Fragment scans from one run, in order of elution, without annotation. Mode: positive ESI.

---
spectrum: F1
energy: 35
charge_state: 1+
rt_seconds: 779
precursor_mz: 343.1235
Mz: [325.0315,163.1925,326.0362]
rel_int: [100,65,63]

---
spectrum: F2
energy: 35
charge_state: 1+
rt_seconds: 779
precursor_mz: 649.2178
Mz: [343.6830,366.3856,529.1052]
rel_int: [100,81,64]

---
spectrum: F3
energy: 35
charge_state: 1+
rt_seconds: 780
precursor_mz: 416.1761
Mz: [236.0642,324.8951,254.0328,288.9483,162.9685,126.9653,258.9239,342.7621,398.2043,306.9781,144.9560]
rel_int: [100,74,32,26,11,10,9,9,8,8,4]

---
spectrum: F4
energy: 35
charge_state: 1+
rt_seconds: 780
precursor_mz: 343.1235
Mz: [326.0173,289.9450,272.2901,127.0137,180.1068,217.0291,286.8406,288.9091,327.0190,253.7705]
rel_int: [100,37,15,12,11,11,10,10,8,7]

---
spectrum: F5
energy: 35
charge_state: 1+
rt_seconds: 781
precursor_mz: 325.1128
Mz: [288.8147,162.9168,271.0882,269.1825,144.9489,258.9587,307.0032,126.9730,252.9852,246.9900]
rel_int: [100,28,25,16,13,11,10,8,7,4]

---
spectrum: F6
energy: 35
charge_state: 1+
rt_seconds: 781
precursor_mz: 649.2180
Mz: [487.9606,366.7223,368.1293,563.7816]
rel_int: [100,100,81,69]

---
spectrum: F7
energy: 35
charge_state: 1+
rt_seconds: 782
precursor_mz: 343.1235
Mz: [325.1254,326.2110,290.0391,179.9417,288.8879]
rel_int: [100,58,19,15,13]

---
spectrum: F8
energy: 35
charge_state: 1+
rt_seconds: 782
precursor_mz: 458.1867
Mz: [134.0221]
rel_int: [100]

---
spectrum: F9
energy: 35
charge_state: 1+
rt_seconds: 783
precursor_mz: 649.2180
Mz: [384.5999,297.9051,488.3702]
rel_int: [100,71,42]

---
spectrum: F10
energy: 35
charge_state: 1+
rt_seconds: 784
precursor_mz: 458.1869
Mz: [440.6482,409.6950]
rel_int: [100,78]

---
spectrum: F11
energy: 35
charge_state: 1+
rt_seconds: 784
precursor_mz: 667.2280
Mz: [486.9183,324.9565,649.0396,288.7159,487.8215,326.0323,504.8701,416.3405,433.0325,324.2853,290.0866,211.1311,343.7667]
rel_int: [100,98,67,38,32,17,14,11,9,9,9,9,9]

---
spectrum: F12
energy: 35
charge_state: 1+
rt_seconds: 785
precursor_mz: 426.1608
Mz: [264.0623,245.9728,408.1731,343.0807,324.9587,187.1301]
rel_int: [100,79,57,22,15,10]

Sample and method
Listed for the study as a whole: Petroselinum crispum, blank sample
Mass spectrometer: LTQ-FT (Thermo Fisher Scientific)
This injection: tissue: root; organism: Petroselinum crispum; treatment: cultivation shelf grown, 34S labeled; cultivar: Paramount
Title: LC-MS analysis of parsley
